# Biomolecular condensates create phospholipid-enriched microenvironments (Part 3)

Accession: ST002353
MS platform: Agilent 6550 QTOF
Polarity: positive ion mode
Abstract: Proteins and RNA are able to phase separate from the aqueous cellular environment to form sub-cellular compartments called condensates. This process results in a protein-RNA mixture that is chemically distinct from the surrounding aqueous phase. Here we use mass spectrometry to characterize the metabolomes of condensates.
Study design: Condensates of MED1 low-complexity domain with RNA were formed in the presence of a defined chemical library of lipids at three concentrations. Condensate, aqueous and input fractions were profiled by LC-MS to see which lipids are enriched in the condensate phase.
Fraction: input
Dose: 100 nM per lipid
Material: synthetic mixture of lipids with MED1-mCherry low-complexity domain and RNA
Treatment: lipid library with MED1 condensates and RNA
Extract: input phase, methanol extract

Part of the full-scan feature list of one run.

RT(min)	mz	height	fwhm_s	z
27.45	252.241	6.6e4	39	-
27.45	291.197	5.6e4	39	-
27.47	209.111	1.1e5	21	-
27.48	237.222	2.5e5	39	-
27.53	238.144	5.7e4	39	-
27.53	209.154	5.3e4	39	-
27.53	160.061	4.8e4	39	-
27.55	209.191	1.3e5	39	-
27.62	310.230	1.1e5	13	-
27.62	330.094	9.7e4	13	-
27.62	165.049	4.6e4	13	-
27.65	237.107	4.9e5	13	-
27.65	222.115	1.1e5	13	-
27.65	239.158	7.3e4	13	-
27.65	253.138	6.8e4	13	-
27.65	224.203	6.4e4	13	-
27.65	269.134	5.3e4	13	-
27.67	237.216	2.3e5	13	-
27.67	249.103	8.0e4	13	-
27.67	292.109	6.7e4	13	-
27.67	267.153	4.2e4	13	-
27.73	238.111	7.4e4	13	-
27.75	293.094	2.3e6	13	-
27.75	322.128	1.7e5	13	-
27.75	165.085	5.3e4	13	-
27.77	315.081	2.5e5	39	-
27.77	322.134	1.7e5	39	-
27.77	197.155	9.1e4	39	-
27.78	235.094	1.8e5	39	-
27.78	224.210	6.4e4	39	-
27.78	165.092	5.1e4	39	-
27.78	115.040	5.0e4	39	-
27.85	294.103	2.7e5	39	1
27.85	209.118	1.1e5	39	-
27.90	222.115	1.1e5	12	-
27.90	330.093	9.4e4	12	1
27.91	278.178	9.9e4	12	-
27.91	269.133	5.0e4	12	-
27.91	115.033	4.4e4	12	-
27.93	237.107	4.9e5	12	-
